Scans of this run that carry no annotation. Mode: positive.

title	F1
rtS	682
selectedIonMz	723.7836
m/z;rel_int
667.4775;13
667.8119;16
668.1460;9
668.4813;6
685.4567;100
686.4600;31
687.4626;5
//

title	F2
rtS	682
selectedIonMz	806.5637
m/z;rel_int
158.9688;9
226.9583;33
265.9724;11
667.4817;7
667.8163;13
668.1461;9
764.2215;11
764.5539;12
764.8774;10
783.5660;92
783.8980;100
784.2341;60
784.5660;44
784.9030;19
//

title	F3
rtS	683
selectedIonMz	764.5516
m/z;rel_int
101.0745;4
158.9677;1
216.9282;1
218.9283;1
226.9577;6
352.9135;1
362.9405;1
438.2995;1
525.3815;1
667.4750;2
667.8160;2
668.1500;1
763.0221;1
764.5529;100
//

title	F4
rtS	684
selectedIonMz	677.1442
m/z;rel_int
90.9799;6
129.9904;9
158.9682;12
226.9597;19
265.9696;25
337.1151;37
338.1159;7
365.1470;82
366.1491;19
495.2774;7
551.3501;10
673.9697;8
674.2263;7
677.1440;100
//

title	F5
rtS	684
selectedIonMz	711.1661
m/z;rel_int
667.4769;100
667.8146;92
668.1461;61
668.4814;27
686.1544;11
686.4869;17
686.8243;66
687.1594;68
687.4921;33
687.8297;16
707.5132;10
708.5186;10
709.5106;14
711.1661;37
//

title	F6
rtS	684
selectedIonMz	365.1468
m/z;rel_int
90.9790;97
105.0345;4
129.9908;4
158.9694;60
226.9577;23
243.1104;7
363.2464;4
365.1475;100
//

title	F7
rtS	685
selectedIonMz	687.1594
m/z;rel_int
667.4762;81
667.8113;84
668.1459;48
668.4800;18
668.8117;6
685.4569;13
687.1594;100
//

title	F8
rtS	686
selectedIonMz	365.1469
m/z;rel_int
90.9786;79
105.0357;6
158.9685;63
226.9581;20
243.1088;8
365.1473;100
//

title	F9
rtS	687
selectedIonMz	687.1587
m/z;rel_int
667.4765;38
667.8116;34
668.1467;23
668.4801;9
668.8146;2
685.4557;5
687.1592;100
//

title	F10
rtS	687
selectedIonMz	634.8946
m/z;rel_int
90.9791;12
158.9681;41
226.9582;100
227.9604;7
294.9504;5
362.9360;5
//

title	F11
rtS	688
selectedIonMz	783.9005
m/z;rel_int
158.9695;1
226.9565;2
265.9687;1
409.2787;1
467.3214;1
496.3400;1
505.3506;1
525.3657;1
554.3875;1
764.2162;3
764.5533;4
764.8856;2
765.2195;1
783.9002;100
//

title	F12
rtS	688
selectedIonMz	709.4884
m/z;rel_int
365.1472;12
667.4796;14
667.8146;13
668.1462;7
668.4772;4
686.1524;5
686.4879;8
686.8259;82
687.1605;100
687.4931;68
687.8284;33
688.1649;12
688.4963;3
707.5173;11
//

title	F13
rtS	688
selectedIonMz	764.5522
m/z;rel_int
158.9683;4
216.9288;3
226.9589;11
352.9102;1
354.9058;1
362.9322;2
420.8997;2
667.8117;2
686.8253;2
687.1618;3
687.4891;1
729.7598;2
761.5614;2
764.5516;100
//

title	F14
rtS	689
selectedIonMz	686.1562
m/z;rel_int
226.9585;4
389.2608;4
409.2808;5
438.3024;6
447.3058;3
496.3470;3
505.3493;5
667.4768;100
667.8109;100
668.1484;47
668.4803;18
668.8190;5
679.4805;5
686.1541;58
//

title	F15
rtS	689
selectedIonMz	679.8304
m/z;rel_int
226.9588;9
337.1152;29
365.1467;84
366.1483;20
380.2551;9
409.2792;17
438.2979;9
467.3258;10
496.3481;11
676.8088;83
677.1420;100
677.4788;62
677.8090;24
678.1445;11
//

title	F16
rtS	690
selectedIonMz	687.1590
m/z;rel_int
389.2641;1
409.2798;1
667.4766;6
667.8112;6
668.1441;3
668.4792;1
685.4524;1
687.1594;100
//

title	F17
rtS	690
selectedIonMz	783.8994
m/z;rel_int
226.9585;1
438.3038;1
467.3248;1
496.3458;1
525.3657;1
679.4778;1
764.2178;2
764.5491;2
764.8855;1
765.2168;1
780.2244;1
783.8997;100
//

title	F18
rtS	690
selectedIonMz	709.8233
m/z;rel_int
365.1461;6
667.4778;4
686.8253;82
687.1590;100
687.4933;67
687.8271;33
688.1618;13
688.4983;4
707.5094;7
//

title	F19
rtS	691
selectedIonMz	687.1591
m/z;rel_int
667.4778;3
667.8115;3
668.1469;1
668.4810;1
685.4579;1
687.1594;100
//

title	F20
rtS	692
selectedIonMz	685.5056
m/z;rel_int
380.2539;31
389.2618;40
409.2801;29
438.2983;34
447.3061;37
467.3192;30
496.3448;45
505.3503;29
563.3947;25
621.4332;31
667.4782;100
667.8085;84
668.1473;48
679.4821;33
//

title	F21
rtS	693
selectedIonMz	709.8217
m/z;rel_int
365.1465;4
686.8250;86
687.1592;100
687.4929;68
687.8273;34
688.1621;12
688.4949;5
707.5107;4
//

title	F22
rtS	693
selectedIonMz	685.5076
m/z;rel_int
389.2615;56
409.2805;64
438.3022;78
447.3060;72
467.3210;73
467.8265;53
496.3453;80
496.8445;54
505.3483;54
525.3687;57
621.4363;60
667.4715;100
667.8069;96
679.4836;71
//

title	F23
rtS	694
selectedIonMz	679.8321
m/z;rel_int
337.1142;47
365.1461;100
380.2575;27
389.2637;27
409.2805;40
438.3024;41
438.8019;20
447.3077;23
467.3224;31
496.3469;37
505.3506;21
676.8065;35
677.1432;35
677.4781;36
//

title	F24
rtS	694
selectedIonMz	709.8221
m/z;rel_int
365.1472;3
686.8246;91
687.1590;100
687.4935;70
687.8283;34
688.1617;13
688.4954;4
707.5090;3
//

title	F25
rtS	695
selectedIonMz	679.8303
m/z;rel_int
337.1159;45
351.2359;20
365.1467;100
366.1513;21
380.2590;28
389.2625;25
409.2808;38
409.7812;19
438.3010;39
447.3052;26
467.3234;41
496.3487;29
525.3649;27
677.1396;19
//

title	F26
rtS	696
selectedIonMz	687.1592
m/z;rel_int
686.1515;1
686.4850;1
686.8242;88
687.1589;100
687.4935;68
//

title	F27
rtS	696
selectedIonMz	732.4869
m/z;rel_int
158.9684;3
226.9575;10
686.7374;3
686.8255;97
687.1594;100
687.4924;71
687.8267;39
688.1618;14
688.4976;5
706.1654;4
730.1816;23
730.5163;29
730.8521;23
//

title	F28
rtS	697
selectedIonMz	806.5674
m/z;rel_int
158.9678;3
226.9582;11
265.9701;6
687.1620;3
687.4880;3
783.5661;75
783.9000;100
784.2339;66
784.5698;39
784.9025;16
785.2385;6
803.2484;3
//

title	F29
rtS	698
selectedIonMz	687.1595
m/z;rel_int
686.4830;1
686.8250;90
687.0309;1
687.1598;100
687.4940;68
//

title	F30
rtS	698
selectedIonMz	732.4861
m/z;rel_int
226.9577;11
686.8250;87
687.1589;100
687.4939;61
687.8279;29
688.1666;12
688.4968;4
706.1755;5
706.5081;4
730.1846;18
730.5172;25
730.8524;19
//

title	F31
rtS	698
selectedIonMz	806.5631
m/z;rel_int
158.9690;3
226.9582;9
265.9720;5
686.8137;3
687.1590;3
687.4925;3
783.5652;87
783.9000;100
784.2349;73
784.5677;44
784.9028;17
785.2411;7
803.2484;3
803.5769;3
//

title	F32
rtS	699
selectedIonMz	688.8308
m/z;rel_int
686.8247;85
687.1595;100
//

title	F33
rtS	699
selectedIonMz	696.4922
m/z;rel_int
158.9678;12
216.9291;13
218.9253;9
226.9577;42
311.3048;8
692.8230;6
693.4862;6
694.4885;8
696.4898;100
//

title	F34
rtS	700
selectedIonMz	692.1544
m/z;rel_int
158.9690;4
216.9292;5
226.9583;15
667.4799;6
667.8138;3
668.1464;4
687.1685;6
687.4941;6
687.8317;12
688.1645;33
688.4974;100
688.8326;45
689.1631;12
692.1536;13
//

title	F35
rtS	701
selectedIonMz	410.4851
m/z;rel_int
214.2550;3
410.4849;100
//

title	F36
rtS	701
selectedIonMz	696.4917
m/z;rel_int
90.9796;6
158.9688;7
216.9302;10
217.0922;3
218.9340;4
226.9577;32
467.8252;3
681.1597;3
692.8150;4
693.1590;3
693.4982;10
694.4651;3
694.5795;4
696.4901;100
//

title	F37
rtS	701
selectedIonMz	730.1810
m/z;rel_int
226.9586;6
686.8247;79
687.1592;100
687.4949;60
687.8289;25
688.1639;8
705.5025;4
705.8370;7
706.1726;14
706.5092;17
706.8431;12
730.1804;17
//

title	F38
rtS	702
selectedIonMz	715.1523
m/z;rel_int
226.9603;45
265.9681;12
686.8281;96
687.1595;100
687.4924;64
687.8275;37
688.4987;14
688.8300;23
695.2436;22
696.1511;13
696.4951;28
696.8223;18
711.5092;21
711.8376;15
//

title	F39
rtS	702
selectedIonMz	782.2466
m/z;rel_int
226.9590;100
265.9713;49
409.2771;38
467.3200;53
496.3460;36
496.8528;35
525.3666;34
554.3942;45
687.1613;51
687.4961;42
687.8306;37
778.8827;53
779.2206;37
780.5421;46
//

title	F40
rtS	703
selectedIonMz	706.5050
m/z;rel_int
158.9682;3
226.9580;7
686.8248;100
687.1594;95
687.4938;52
687.8289;24
688.1617;7
706.5064;28
//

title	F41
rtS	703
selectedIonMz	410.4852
m/z;rel_int
410.4844;100
//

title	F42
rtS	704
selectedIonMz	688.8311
m/z;rel_int
686.8244;84
687.1591;100
//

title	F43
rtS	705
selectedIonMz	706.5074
m/z;rel_int
158.9694;3
226.9577;11
365.1468;3
686.8243;99
687.1589;100
687.4935;60
687.8284;25
688.1624;9
706.5065;65
//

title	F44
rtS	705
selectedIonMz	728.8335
m/z;rel_int
686.8266;96
687.1580;97
687.4951;70
687.8282;26
705.5040;17
705.8328;14
706.1725;81
706.5073;100
706.8426;91
707.1755;40
707.5093;16
710.0135;7
725.6136;15
726.6113;8
//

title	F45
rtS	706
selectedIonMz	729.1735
m/z;rel_int
226.9597;7
686.8243;61
687.1592;69
687.4919;43
687.8302;16
688.1636;9
705.5056;10
705.8384;13
706.1748;86
706.5075;100
706.8413;73
707.1790;37
707.5120;14
726.6150;8
//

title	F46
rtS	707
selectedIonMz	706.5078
m/z;rel_int
158.9686;3
226.9579;8
365.1458;2
686.8254;39
687.1599;38
687.4940;21
687.8286;9
688.1644;3
706.5076;100
//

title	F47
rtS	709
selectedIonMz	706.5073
m/z;rel_int
158.9687;1
226.9582;5
362.9386;1
365.1471;1
686.8261;16
687.1609;15
687.4937;9
687.8290;4
688.1661;1
706.5081;100
//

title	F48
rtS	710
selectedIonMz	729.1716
m/z;rel_int
686.8256;10
687.1635;8
687.4951;6
705.8387;4
706.1732;92
706.5076;100
706.8421;64
707.1741;33
707.5118;13
707.8464;3
//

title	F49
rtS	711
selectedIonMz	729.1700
m/z;rel_int
686.8219;6
687.1578;6
705.8417;3
706.1724;93
706.5074;100
706.8423;70
707.1761;34
707.5105;16
707.8438;5
//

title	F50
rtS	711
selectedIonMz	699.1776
m/z;rel_int
90.9776;10
158.9682;25
226.9580;100
362.9369;16
409.2787;12
447.3073;8
467.3212;8
525.3704;9
695.4987;11
695.7634;8
696.1570;23
696.4911;30
696.8222;22
697.1566;8
//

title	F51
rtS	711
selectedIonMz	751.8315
m/z;rel_int
226.9590;10
687.1561;6
687.4977;6
706.1720;100
706.5057;97
706.8422;71
707.1753;35
707.5109;14
707.8478;8
730.8478;7
748.8559;5
749.5272;26
749.8644;26
750.2048;21
//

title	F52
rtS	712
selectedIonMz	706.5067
m/z;rel_int
158.9688;1
226.9579;2
365.1465;1
686.8246;3
687.1591;3
687.4943;2
687.8233;1
706.5070;100
//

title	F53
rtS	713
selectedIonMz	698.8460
m/z;rel_int
158.9685;22
226.9573;100
362.9352;17
409.2781;16
438.3006;19
447.3048;10
467.3239;18
496.3443;16
695.2566;17
695.5030;19
695.7553;14
696.1616;16
696.4863;18
696.8218;15
//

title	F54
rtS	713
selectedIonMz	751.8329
m/z;rel_int
226.9602;6
706.1727;99
706.5071;100
706.7517;3
706.8433;67
707.1751;34
707.5091;12
707.8350;5
749.5274;21
749.8610;16
750.1977;17
//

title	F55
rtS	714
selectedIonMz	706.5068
m/z;rel_int
226.9580;2
365.1471;1
686.8243;1
687.1583;1
687.4901;1
706.5067;100
//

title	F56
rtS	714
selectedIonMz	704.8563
m/z;rel_int
90.9788;7
158.9679;23
226.9582;100
294.9472;7
362.9371;15
365.1460;11
380.2575;7
430.9264;7
467.3214;13
496.3468;10
525.3710;6
686.8242;19
687.1591;17
687.4930;13
//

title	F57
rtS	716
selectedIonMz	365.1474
m/z;rel_int
90.9789;94
158.9684;70
161.0244;4
226.9585;23
243.1061;9
365.1469;100
//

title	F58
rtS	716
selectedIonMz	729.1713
m/z;rel_int
706.1725;89
706.5071;100
706.8416;66
707.1760;34
707.5114;13
707.8461;4
//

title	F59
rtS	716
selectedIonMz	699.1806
m/z;rel_int
158.9683;23
226.9574;100
362.9377;18
380.2581;17
389.2639;14
409.2826;29
438.3021;32
438.8027;13
447.3054;20
467.3228;20
467.8258;18
496.3441;20
525.3720;18
554.3896;11
//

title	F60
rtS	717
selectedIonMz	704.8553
m/z;rel_int
158.9689;22
226.9575;100
362.9379;12
389.2635;7
409.2786;8
438.3008;8
447.3075;8
467.3233;12
467.8242;7
496.3454;12
525.3632;8
621.4352;8
679.4823;8
687.1595;10
//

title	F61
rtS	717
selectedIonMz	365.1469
m/z;rel_int
90.9790;100
158.9686;52
161.0242;5
226.9574;26
243.1058;5
365.1461;66
//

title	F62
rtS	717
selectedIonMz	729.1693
m/z;rel_int
706.1725;88
706.5076;100
706.8412;64
707.1754;31
707.5101;15
707.8446;5
//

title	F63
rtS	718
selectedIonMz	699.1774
m/z;rel_int
158.9691;30
175.1375;15
226.9574;100
351.2352;15
362.9385;17
380.2560;31
389.2622;21
409.2785;33
438.3024;44
447.3051;26
467.3232;35
496.3457;23
496.8496;17
525.3647;22
//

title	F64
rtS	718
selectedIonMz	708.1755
m/z;rel_int
706.1718;81
706.5065;100
//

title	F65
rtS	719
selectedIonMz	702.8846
m/z;rel_int
158.9684;24
226.9582;100
362.9359;16
380.2589;17
409.2792;23
438.3009;27
447.3048;16
467.3245;27
467.8255;14
496.3424;17
496.8454;14
525.3669;15
679.4785;15
701.1631;16
//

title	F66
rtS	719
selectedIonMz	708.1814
m/z;rel_int
706.1716;83
706.5060;100
//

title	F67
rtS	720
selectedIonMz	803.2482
m/z;rel_int
158.9693;3
226.9571;18
265.9687;4
362.9359;5
430.9263;3
706.1661;3
706.5015;5
706.8362;3
783.5648;50
783.8960;63
784.2314;44
784.5691;25
784.8944;8
803.2468;100
//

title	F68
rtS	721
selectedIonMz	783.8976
m/z;rel_int
90.9765;1
158.9695;1
226.9571;3
243.9492;1
265.9707;1
706.1686;2
706.5043;3
706.8370;2
707.1693;1
780.2841;1
780.5491;1
780.7946;1
781.0340;1
783.8977;100
//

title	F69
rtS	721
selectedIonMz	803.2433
m/z;rel_int
158.9692;4
226.9577;15
362.9353;3
706.1769;4
706.5107;4
783.5641;40
783.7558;2
783.8026;2
783.8959;43
784.2318;30
784.5663;13
784.8993;8
785.2350;3
803.2447;100
//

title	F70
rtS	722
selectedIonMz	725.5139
m/z;rel_int
706.1711;100
706.5057;100
706.8406;63
707.1744;27
707.5079;7
725.5202;7
//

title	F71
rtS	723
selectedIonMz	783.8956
m/z;rel_int
158.9702;1
226.9579;5
243.9475;1
265.9684;1
447.9194;1
467.3164;1
496.3402;1
706.1702;3
706.5060;3
706.8416;4
780.2974;1
780.5427;2
780.8175;1
783.8979;100
//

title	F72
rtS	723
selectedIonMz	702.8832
m/z;rel_int
158.9673;19
226.9574;100
380.2570;18
409.2776;23
438.2994;24
438.8033;15
447.3051;15
467.3201;18
467.8230;20
496.3471;17
496.8470;14
525.3636;15
679.4771;16
701.1597;16
//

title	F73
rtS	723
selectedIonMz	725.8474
m/z;rel_int
706.1704;94
706.5052;100
706.8398;58
707.1749;25
707.5093;9
725.8522;10
//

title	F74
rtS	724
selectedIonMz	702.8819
m/z;rel_int
158.9673;22
226.9577;100
380.2575;15
389.2617;17
409.2803;19
438.2971;20
438.8029;19
447.3066;16
467.3203;23
467.8263;19
496.3454;24
496.8491;19
505.3511;15
679.4838;18
//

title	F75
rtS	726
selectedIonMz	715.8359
m/z;rel_int
158.9680;28
226.9564;41
243.9485;14
330.8997;8
398.8872;7
409.2732;7
466.8768;9
534.8582;7
695.7510;6
700.0014;8
700.5001;6
713.4095;9
713.9170;8
715.8386;100
//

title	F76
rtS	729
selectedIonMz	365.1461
m/z;rel_int
90.9786;100
158.9685;73
226.9563;34
365.1452;36
//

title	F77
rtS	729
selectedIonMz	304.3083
m/z;rel_int
80.0516;13
212.2419;3
302.2930;3
304.3081;100
//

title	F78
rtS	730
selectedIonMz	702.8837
m/z;rel_int
90.9795;7
158.9679;24
226.9575;100
227.9606;6
294.9448;5
362.9354;15
430.9259;7
666.1464;3
699.4133;5
699.6722;3
//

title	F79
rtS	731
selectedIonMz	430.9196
m/z;rel_int
90.9777;65
158.9662;100
226.9543;49
//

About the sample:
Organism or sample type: Homo sapiens
Mass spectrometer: impact
Preparation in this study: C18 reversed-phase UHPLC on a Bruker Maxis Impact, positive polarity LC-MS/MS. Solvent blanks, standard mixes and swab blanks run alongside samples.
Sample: method: C18 RP-UHPLC, positive mode, Bruker Maxis Impact; material: Urine
Project: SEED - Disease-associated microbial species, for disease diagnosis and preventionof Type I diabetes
